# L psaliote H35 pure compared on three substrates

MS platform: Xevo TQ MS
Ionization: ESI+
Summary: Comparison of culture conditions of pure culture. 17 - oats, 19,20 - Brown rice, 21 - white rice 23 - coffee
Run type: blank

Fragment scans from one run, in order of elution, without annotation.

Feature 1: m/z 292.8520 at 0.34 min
(226.8744;1.000)
(255.0688;0.848)
(251.0844;0.748)
(214.0224;0.646)
(232.9098;0.595)
(252.0863;0.594)
(217.8575;0.568)
(218.8681;0.546)
(237.8795;0.466)
(250.9713;0.453)
(180.8719;0.448)
(212.8956;0.448)
(255.1493;0.448)
(253.0734;0.438)

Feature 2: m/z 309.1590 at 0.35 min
(217.1871;1.000)
(228.9986;0.808)
(271.0568;0.787)
(201.8618;0.769)
(224.0479;0.651)
(230.8885;0.651)
(228.0445;0.638)
(281.0441;0.607)
(226.9072;0.559)
(186.8998;0.555)
(115.8634;0.542)
(271.0746;0.533)
(267.1555;0.506)
(136.0578;0.497)

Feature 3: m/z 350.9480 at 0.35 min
(309.1532;1.000)
(294.0727;0.234)
(333.2943;0.211)
(309.1338;0.200)
(269.9988;0.189)
(272.8505;0.187)
(194.0741;0.182)
(276.9609;0.170)
(149.0262;0.165)
(273.8867;0.165)
(307.1335;0.150)
(133.1022;0.142)
(295.8331;0.141)
(155.9905;0.124)

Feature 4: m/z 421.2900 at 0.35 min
(339.1982;1.000)
(335.0259;0.899)
(337.1882;0.495)
(155.9865;0.341)
(184.0187;0.335)
(379.0234;0.326)
(240.0804;0.258)
(226.0677;0.255)
(340.2108;0.252)
(336.0236;0.250)
(170.0041;0.202)
(345.9527;0.183)
(198.0278;0.175)
(141.9726;0.155)

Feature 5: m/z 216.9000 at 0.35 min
(184.9543;1.000)
(186.9695;0.544)
(154.9424;0.399)
(201.0488;0.395)
(133.9282;0.337)
(202.9642;0.254)
(136.0448;0.251)
(141.0101;0.206)
(174.9301;0.169)
(142.9059;0.155)
(154.9010;0.154)
(127.1433;0.153)
(139.0359;0.151)
(79.0891;0.141)

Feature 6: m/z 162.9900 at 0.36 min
(124.9575;1.000)
(133.0273;0.417)
(135.0409;0.381)
(136.0186;0.261)
(83.9271;0.254)
(67.0524;0.220)
(122.9772;0.199)
(82.0699;0.192)
(149.0383;0.190)
(120.9778;0.168)
(94.0628;0.156)
(130.0069;0.156)
(121.0801;0.149)
(143.0096;0.142)

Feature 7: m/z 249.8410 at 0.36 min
(190.9691;1.000)
(138.9695;0.873)
(160.9869;0.757)
(232.0600;0.661)
(205.0105;0.635)
(167.9891;0.598)
(135.9092;0.582)
(183.1216;0.566)
(211.0871;0.550)
(212.0394;0.529)
(195.1114;0.513)
(155.0856;0.482)
(229.8615;0.471)
(211.1416;0.450)

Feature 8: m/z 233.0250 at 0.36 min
(194.9534;1.000)
(195.0923;0.874)
(192.9801;0.790)
(195.9325;0.580)
(146.9787;0.500)
(179.1066;0.490)
(201.0425;0.443)
(149.0916;0.441)
(150.9904;0.441)
(148.9892;0.414)
(178.9101;0.405)
(193.9288;0.348)
(175.9180;0.330)
(219.0726;0.286)

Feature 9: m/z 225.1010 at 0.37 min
(97.9693;1.000)
(141.9594;0.407)
(113.9646;0.163)
(98.9701;0.106)

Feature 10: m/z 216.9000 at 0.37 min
(184.9529;1.000)
(201.0459;0.759)
(154.9405;0.407)
(124.8942;0.393)
(133.9280;0.325)
(186.9687;0.279)
(180.0098;0.265)
(177.1613;0.217)
(170.9370;0.212)
(141.0111;0.202)
(176.9868;0.202)
(155.0667;0.179)
(164.0776;0.158)
(202.9637;0.157)

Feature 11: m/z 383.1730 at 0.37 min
(368.2382;1.000)
(301.0570;0.911)
(295.1905;0.850)
(316.9558;0.753)
(355.0720;0.677)
(233.8361;0.628)
(157.9966;0.575)
(300.9106;0.515)
(228.8539;0.502)
(265.8717;0.498)
(339.9561;0.481)
(318.1120;0.477)
(325.8415;0.459)
(279.2231;0.421)

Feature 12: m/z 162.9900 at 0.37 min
(133.0277;1.000)
(148.0734;0.546)
(135.0474;0.294)
(151.0217;0.269)
(122.9793;0.255)
(84.9360;0.231)
(124.9605;0.203)
(150.0296;0.197)
(137.0588;0.194)
(130.0032;0.191)
(96.9619;0.188)
(83.9248;0.172)
(124.9514;0.165)
(94.9508;0.150)

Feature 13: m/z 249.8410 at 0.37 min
(207.9963;1.000)
(205.0166;0.646)
(160.9921;0.609)
(167.9500;0.415)
(193.9227;0.413)
(184.0149;0.344)
(166.9781;0.340)
(140.9678;0.337)
(151.9205;0.320)
(135.9218;0.313)
(149.9140;0.310)
(165.9099;0.293)
(168.9879;0.293)
(198.1067;0.273)

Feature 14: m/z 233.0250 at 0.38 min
(195.0921;1.000)
(192.9758;0.688)
(193.9258;0.678)
(175.9185;0.519)
(194.9544;0.385)
(201.0482;0.349)
(146.9775;0.316)
(195.9326;0.313)
(179.1023;0.303)
(144.0193;0.211)
(148.9902;0.198)
(164.9816;0.166)
(152.9029;0.153)
(189.0391;0.149)

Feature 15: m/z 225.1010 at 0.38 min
(97.9699;1.000)
(141.9575;0.434)
(98.9697;0.089)
(113.9634;0.065)
(188.0257;0.047)
(142.9625;0.047)
(56.9423;0.040)

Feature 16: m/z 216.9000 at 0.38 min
(184.9521;1.000)
(201.0474;0.892)
(141.0105;0.743)
(133.9285;0.533)
(184.9334;0.400)
(154.9408;0.373)
(177.0489;0.267)
(186.9705;0.253)
(202.0826;0.223)
(128.9644;0.190)
(92.0475;0.188)
(119.0276;0.178)
(202.0452;0.174)
(142.9052;0.164)

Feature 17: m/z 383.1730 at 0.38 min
(368.2762;1.000)
(355.0676;0.497)
(345.0340;0.458)
(195.0824;0.429)
(337.1584;0.372)
(279.8227;0.361)
(302.9053;0.331)
(213.0200;0.315)
(344.1663;0.315)
(296.0847;0.311)
(328.3304;0.297)
(179.1438;0.283)
(299.1111;0.283)
(300.8700;0.272)

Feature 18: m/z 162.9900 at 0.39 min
(124.9555;1.000)
(135.0431;0.586)
(133.0299;0.504)
(84.9359;0.351)
(145.0253;0.276)
(136.0261;0.250)
(149.0396;0.238)
(83.9309;0.228)
(125.9936;0.207)
(125.9730;0.204)
(121.0669;0.188)
(92.0190;0.185)
(136.1115;0.172)
(67.9307;0.166)

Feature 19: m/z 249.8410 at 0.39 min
(151.9251;1.000)
(205.0177;0.920)
(98.9742;0.550)
(232.0728;0.550)
(166.9824;0.546)
(81.9515;0.523)
(178.9120;0.514)
(219.9402;0.495)
(210.0151;0.477)
(155.0884;0.465)
(189.0523;0.458)
(204.0014;0.453)
(225.8625;0.449)
(235.0968;0.449)

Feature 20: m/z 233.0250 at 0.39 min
(195.0906;1.000)
(193.9315;0.817)
(194.9525;0.481)
(192.9753;0.404)
(72.9576;0.392)
(146.9720;0.348)
(146.9851;0.302)
(148.9838;0.293)
(201.0494;0.290)
(179.1098;0.259)
(112.9495;0.222)
(191.9406;0.220)
(164.9783;0.217)
(175.0878;0.180)

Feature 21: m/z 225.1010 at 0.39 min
(97.9679;1.000)
(141.9603;0.457)
(113.9630;0.188)
(100.9332;0.069)
(141.9335;0.058)
(209.0254;0.044)

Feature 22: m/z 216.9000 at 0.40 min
(184.9558;1.000)
(201.0465;0.600)
(141.0099;0.331)
(185.0641;0.215)
(170.9401;0.195)
(202.9561;0.193)
(133.9245;0.144)
(154.9473;0.117)
(92.9024;0.106)
(144.0002;0.097)
(160.0296;0.096)
(102.9758;0.092)
(188.9502;0.085)
(133.9138;0.084)

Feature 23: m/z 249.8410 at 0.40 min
(222.0863;1.000)
(223.1080;0.994)
(165.0663;0.992)
(151.9197;0.893)
(205.0177;0.885)
(161.9165;0.870)
(188.9316;0.862)
(188.9711;0.694)
(223.1456;0.687)
(235.1545;0.685)
(210.1338;0.679)
(168.0280;0.633)
(181.1541;0.610)
(201.0565;0.610)

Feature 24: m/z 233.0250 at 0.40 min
(195.0846;1.000)
(193.9261;0.666)
(194.9495;0.500)
(164.9855;0.357)
(201.0452;0.338)
(175.9176;0.316)
(192.9745;0.260)
(195.0958;0.232)
(174.9629;0.215)
(146.9717;0.208)
(193.1314;0.208)
(192.0003;0.185)
(130.9445;0.181)
(214.0626;0.181)

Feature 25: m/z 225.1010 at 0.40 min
(97.9689;1.000)
(141.9588;0.362)
(98.9701;0.126)
(113.9630;0.107)

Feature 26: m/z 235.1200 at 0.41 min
(195.0865;1.000)
(193.9289;0.405)
(194.9532;0.382)
(146.9719;0.337)
(195.9323;0.147)
(148.9940;0.139)
(192.9799;0.133)
(219.1535;0.123)
(155.9658;0.109)
(179.9262;0.105)
(193.9844;0.097)
(134.8953;0.095)
(197.9272;0.091)
(170.9137;0.087)

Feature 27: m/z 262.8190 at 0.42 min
(223.9035;1.000)
(243.0491;0.724)
(165.9399;0.715)
(181.0078;0.675)
(133.9088;0.662)
(218.1136;0.662)
(225.0046;0.659)
(245.2264;0.542)
(207.1360;0.503)
(223.0341;0.465)
(151.9246;0.459)
(180.9595;0.454)
(109.0781;0.424)
(204.9518;0.415)

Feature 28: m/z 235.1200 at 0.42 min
(195.0910;1.000)
(194.9505;0.635)
(193.9273;0.516)
(151.9167;0.417)
(192.9800;0.369)
(138.0649;0.365)
(179.1051;0.349)
(221.0834;0.343)
(197.9258;0.340)
(137.9661;0.308)
(194.9737;0.250)
(195.9427;0.245)
(150.9783;0.239)
(193.9432;0.235)

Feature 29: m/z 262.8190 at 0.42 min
(223.9044;1.000)
(188.9112;0.750)
(151.9180;0.602)
(137.1311;0.597)
(215.0279;0.536)
(220.2125;0.510)
(178.9071;0.469)
(97.1005;0.464)
(245.2347;0.456)
(223.9665;0.444)
(217.0529;0.442)
(182.0542;0.413)
(223.1864;0.403)
(225.0191;0.394)

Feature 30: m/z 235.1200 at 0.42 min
(194.9516;1.000)
(193.9286;0.967)
(179.1042;0.929)
(195.0867;0.639)
(175.9201;0.497)
(146.9743;0.405)
(195.9320;0.376)
(164.9805;0.359)
(150.9675;0.358)
(220.1568;0.313)
(195.0173;0.269)
(192.9813;0.250)
(170.1167;0.239)
(152.9113;0.226)

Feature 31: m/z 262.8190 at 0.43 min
(180.9589;1.000)
(225.0495;0.958)
(223.0630;0.942)
(165.8983;0.856)
(212.9358;0.850)
(179.9206;0.791)
(149.1314;0.780)
(155.9904;0.732)
(151.9269;0.713)
(243.0457;0.713)
(161.1316;0.706)
(223.9063;0.679)
(205.9299;0.667)
(173.8686;0.628)

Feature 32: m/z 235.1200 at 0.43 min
(195.9297;1.000)
(193.9302;0.929)
(195.0903;0.510)
(197.9277;0.412)
(146.9768;0.366)
(195.0032;0.359)
(177.0024;0.301)
(176.9259;0.285)
(192.0750;0.275)
(175.9231;0.273)
(136.9270;0.210)
(129.0156;0.200)
(194.9297;0.198)
(199.8632;0.193)

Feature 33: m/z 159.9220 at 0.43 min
(97.9691;1.000)
(113.9631;0.565)
(97.0796;0.522)
(79.0557;0.463)
(76.0873;0.444)
(77.0401;0.444)
(103.9411;0.437)
(135.0431;0.357)
(131.0827;0.344)
(119.1526;0.341)
(113.9329;0.337)
(107.0538;0.333)
(141.9590;0.330)
(97.9776;0.329)

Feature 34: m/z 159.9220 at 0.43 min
(135.0465;1.000)
(97.9666;0.851)
(113.9630;0.381)
(147.0732;0.323)
(105.0340;0.284)
(133.0251;0.280)
(151.8910;0.237)
(143.0579;0.234)
(124.0345;0.230)
(128.9516;0.226)
(123.0465;0.195)
(96.9587;0.194)
(95.0859;0.191)
(107.0472;0.187)

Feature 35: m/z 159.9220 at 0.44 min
(77.0376;1.000)
(136.0500;0.816)
(133.0310;0.728)
(135.0451;0.633)
(97.9661;0.539)
(133.1052;0.426)
(107.0513;0.385)
(143.0245;0.355)
(146.0880;0.337)
(128.0646;0.325)
(93.0111;0.320)
(113.9691;0.314)
(134.0740;0.290)
(107.0925;0.237)

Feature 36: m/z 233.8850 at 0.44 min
(195.0863;1.000)
(193.9327;0.964)
(195.9141;0.575)
(138.0684;0.441)
(192.9772;0.424)
(175.9194;0.410)
(195.9344;0.371)
(164.8920;0.345)
(215.1797;0.343)
(225.0776;0.338)
(94.8564;0.290)
(179.1039;0.281)
(148.9806;0.280)
(190.1139;0.250)

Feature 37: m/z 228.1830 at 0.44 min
(97.9721;1.000)
(201.0486;0.605)
(188.0150;0.468)
(190.9286;0.408)
(188.9406;0.364)
(189.9899;0.361)
(168.1393;0.355)
(189.9427;0.352)
(188.0252;0.317)
(147.0510;0.305)
(211.0743;0.265)
(150.9904;0.264)
(172.9000;0.242)
(194.9744;0.239)

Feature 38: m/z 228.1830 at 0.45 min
(211.9925;1.000)
(130.9048;0.967)
(201.0452;0.778)
(141.9927;0.508)
(188.0720;0.492)
(133.1039;0.487)
(188.9373;0.487)
(130.8951;0.483)
(199.0558;0.455)
(188.0210;0.416)
(147.0949;0.386)
(198.0862;0.381)
(157.9912;0.349)
(176.0140;0.349)

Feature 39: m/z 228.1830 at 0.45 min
(148.9051;1.000)
(201.0427;0.553)
(192.9792;0.466)
(168.9807;0.337)
(188.9334;0.337)
(189.9659;0.323)
(189.1081;0.320)
(167.0115;0.310)
(97.9649;0.258)
(197.0274;0.230)
(97.9731;0.205)
(174.9507;0.197)
(194.9668;0.186)
(190.9949;0.178)

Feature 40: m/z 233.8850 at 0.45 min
(193.9328;1.000)
(195.0822;0.901)
(195.9333;0.743)
(194.9512;0.658)
(179.1085;0.557)
(192.9831;0.432)
(110.0699;0.407)
(175.9193;0.381)
(195.9090;0.371)
(146.9766;0.362)
(191.0688;0.331)
(191.9370;0.325)
(222.1458;0.309)
(125.0917;0.268)

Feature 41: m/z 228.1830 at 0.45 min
(201.0498;1.000)
(97.9709;0.716)
(105.0342;0.422)
(189.9567;0.413)
(192.9713;0.401)
(139.9588;0.394)
(171.0828;0.363)
(141.9943;0.353)
(102.0356;0.346)
(188.9413;0.339)
(185.0755;0.302)
(189.9329;0.278)
(221.9328;0.274)
(167.9595;0.271)

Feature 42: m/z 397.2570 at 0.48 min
(356.9682;1.000)
(315.1557;0.396)
(382.7204;0.373)
(382.9779;0.317)
(381.3465;0.269)
(338.6872;0.258)
(155.0353;0.253)
(355.1599;0.240)
(363.0456;0.235)
(315.1203;0.233)
(289.9381;0.230)
(378.3246;0.230)
(358.1341;0.225)
(224.0024;0.223)

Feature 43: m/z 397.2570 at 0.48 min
(356.0710;1.000)
(381.0833;1.000)
(269.0139;0.833)
(167.9722;0.821)
(381.3426;0.795)
(378.3203;0.747)
(277.7975;0.685)
(296.3021;0.636)
(309.8112;0.629)
(122.9812;0.568)
(315.1107;0.558)
(273.8305;0.556)
(289.3080;0.549)
(357.1602;0.537)

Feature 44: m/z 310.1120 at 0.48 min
(273.0061;1.000)
(293.7643;0.712)
(257.0259;0.698)
(127.9934;0.579)
(255.8625;0.561)
(199.9837;0.558)
(229.0161;0.547)
(269.0782;0.523)
(225.0807;0.521)
(156.2029;0.493)
(197.0238;0.489)
(229.0475;0.472)
(54.9832;0.459)
(254.8680;0.457)

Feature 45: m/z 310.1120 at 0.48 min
(269.0895;1.000)
(135.0334;0.753)
(273.0019;0.697)
(230.8843;0.693)
(273.0137;0.679)
(186.9007;0.619)
(226.9964;0.590)
(217.8626;0.586)
(250.8917;0.505)
(264.1930;0.505)
(234.9174;0.476)
(164.8691;0.448)
(172.8673;0.439)
(183.0610;0.419)

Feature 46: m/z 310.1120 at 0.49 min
(295.1730;1.000)
(200.8756;0.724)
(164.8673;0.714)
(269.0861;0.712)
(268.9966;0.685)
(230.8891;0.680)
(186.8970;0.609)
(254.8691;0.591)
(165.9852;0.586)
(229.8508;0.576)
(242.9929;0.557)
(226.9901;0.488)
(253.0993;0.478)
(229.0156;0.477)

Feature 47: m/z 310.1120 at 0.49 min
(270.0752;1.000)
(269.0868;0.572)
(230.8876;0.542)
(225.0555;0.341)
(183.9609;0.337)
(271.2592;0.323)
(224.0507;0.320)
(230.8752;0.312)
(155.0654;0.306)
(271.0938;0.257)
(229.0130;0.254)
(229.8975;0.245)
(254.8703;0.241)
(226.9981;0.238)

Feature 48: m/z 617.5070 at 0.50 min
(311.7953;1.000)
(576.1510;0.768)
(112.9829;0.762)
(112.9623;0.751)
(575.1591;0.734)
(59.9389;0.680)
(475.1803;0.644)
(483.3421;0.644)
(172.0603;0.548)
(158.0844;0.537)
(468.0284;0.531)
(275.2020;0.514)
(217.8566;0.508)
(454.8785;0.497)

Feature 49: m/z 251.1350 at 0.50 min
(192.9843;1.000)
(197.1381;0.983)
(193.0892;0.943)
(210.0112;0.823)
(211.0301;0.767)
(195.1078;0.756)
(179.0002;0.735)
(149.9016;0.719)
(163.1441;0.711)
(133.0973;0.639)
(192.9717;0.638)
(160.9716;0.625)
(214.0394;0.623)
(237.1265;0.623)

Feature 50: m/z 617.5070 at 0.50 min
(359.2995;1.000)
(437.2053;0.815)
(599.4970;0.810)
(451.3223;0.582)
(111.1117;0.565)
(433.8943;0.533)
(524.0342;0.516)
(501.9635;0.500)
(451.9353;0.478)
(379.0092;0.429)
(499.1370;0.408)
(463.8865;0.402)
(545.4744;0.402)
(237.0585;0.392)

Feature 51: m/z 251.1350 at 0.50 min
(205.0246;1.000)
(209.9194;0.835)
(211.9912;0.764)
(211.0786;0.721)
(151.9220;0.699)
(149.9074;0.693)
(83.0861;0.682)
(212.0253;0.612)
(194.9613;0.562)
(102.0507;0.534)
(204.0062;0.515)
(165.9910;0.483)
(190.9292;0.471)
(211.1485;0.471)

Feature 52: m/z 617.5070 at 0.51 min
(617.5069;1.000)
(194.0786;0.154)
(334.1537;0.146)
(324.9755;0.145)
(173.1306;0.120)
(520.8787;0.120)
(577.4133;0.119)
(312.9471;0.116)
(431.0198;0.114)
(509.9980;0.109)
(533.3015;0.108)
(236.8619;0.106)
(537.2277;0.101)
(333.1498;0.093)

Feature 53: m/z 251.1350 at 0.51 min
(210.9907;1.000)
(165.0573;0.810)
(192.9919;0.795)
(232.0738;0.780)
(193.9039;0.734)
(137.9611;0.708)
(167.9729;0.667)
(213.0105;0.629)
(192.9804;0.611)
(185.1376;0.595)
(183.9160;0.540)
(194.0600;0.538)
(208.9142;0.518)
(171.1176;0.503)

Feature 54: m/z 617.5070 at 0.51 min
(617.5161;1.000)
(345.3200;0.211)
(488.8210;0.191)
(471.3535;0.175)
(456.1257;0.167)
(334.1514;0.164)
(206.0009;0.154)
(91.0559;0.142)
(404.2800;0.132)
(578.4298;0.129)
(378.2986;0.127)
(412.8126;0.122)
(173.8799;0.119)
(468.3676;0.118)

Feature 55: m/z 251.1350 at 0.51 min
(176.9706;1.000)
(208.9420;0.985)
(251.1385;0.860)
(192.9856;0.832)
(210.9929;0.832)
(193.9028;0.692)
(194.9573;0.650)
(214.0068;0.608)
(232.0752;0.587)
(133.0055;0.570)
(177.0160;0.524)
(191.9451;0.524)
(172.8687;0.517)
(212.0064;0.517)

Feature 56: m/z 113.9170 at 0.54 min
(91.0487;1.000)
(96.9563;0.191)

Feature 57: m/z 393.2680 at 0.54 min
(311.1645;1.000)
(309.1509;0.249)
(312.1697;0.192)
(268.1826;0.103)
(377.3224;0.097)
(352.1930;0.095)
(351.1742;0.071)
(313.1695;0.070)
(353.1710;0.069)
(269.1059;0.056)
(305.2268;0.056)
(141.9768;0.055)
(335.2738;0.054)
(307.1299;0.052)

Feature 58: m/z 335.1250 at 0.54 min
(251.0213;1.000)
(295.0108;0.276)
(252.0222;0.251)
(253.0804;0.125)
(206.9394;0.120)
(248.9987;0.118)
(297.1171;0.118)
(254.8605;0.115)
(276.9686;0.097)
(249.0178;0.084)
(294.9722;0.081)
(296.1335;0.081)
(277.9767;0.080)
(250.9939;0.078)

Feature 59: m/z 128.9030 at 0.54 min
(116.0632;1.000)
(127.0569;0.887)
(112.0442;0.869)
(112.0349;0.222)

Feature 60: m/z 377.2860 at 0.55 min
(335.1603;1.000)
(336.1674;0.427)
(335.1771;0.314)
(337.1768;0.302)
(251.1782;0.217)
(333.1504;0.154)
(265.2039;0.079)
(209.1315;0.070)
(183.1189;0.068)
(155.9863;0.064)
(199.1464;0.063)
(297.1524;0.063)
(153.0773;0.063)
(251.0199;0.062)
